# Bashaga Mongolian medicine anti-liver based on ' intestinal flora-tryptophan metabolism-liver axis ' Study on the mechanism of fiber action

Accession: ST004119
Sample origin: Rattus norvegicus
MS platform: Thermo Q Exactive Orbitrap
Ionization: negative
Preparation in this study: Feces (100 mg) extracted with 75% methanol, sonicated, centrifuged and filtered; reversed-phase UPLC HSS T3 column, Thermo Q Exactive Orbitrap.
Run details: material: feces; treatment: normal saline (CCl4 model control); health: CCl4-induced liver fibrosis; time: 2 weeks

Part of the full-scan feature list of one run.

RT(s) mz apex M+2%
488 199.8004 2.9e4 -
488 471.3133 2.7e4 -
488 207.1021 2.5e4 -
488 405.1776 2.3e4 -
488 495.2782 2.2e4 -
488 123.8934 2.0e4 -
488 223.8391 2.0e4 -
488 116.8934 1.6e4 -
491 595.2888 2.1e5 -
491 401.2696 9.7e4 -
491 527.3038 8.6e4 -
491 259.8775 6.0e4 -
491 505.3537 4.9e4 -
491 246.8638 4.6e4 -
491 513.3214 4.2e4 -
491 365.2001 3.9e4 -
491 420.8411 3.8e4 -
491 553.3726 3.5e4 -
491 316.7786 3.0e4 -
491 295.9223 3.0e4 -
491 220.8341 2.7e4 -
491 413.7913 2.5e4 -
491 539.3042 2.3e4 -
491 206.8240 2.2e4 -
491 165.9080 1.9e4 -
491 257.8562 1.7e4 -
491 226.8008 1.7e4 -
493 102.9475 3.6e5 -
493 564.3327 3.5e5 -
493 445.3324 1.7e5 -
493 157.8619 6.7e4 -
493 472.8335 6.0e4 -
493 494.7894 4.9e4 -
493 610.3374 3.4e4 -
493 484.7892 2.8e4 -
493 326.8467 2.7e4 -
493 227.9345 2.5e4 -
493 203.8443 2.5e4 -
493 219.8623 2.2e4 -
493 214.8913 2.1e4 -
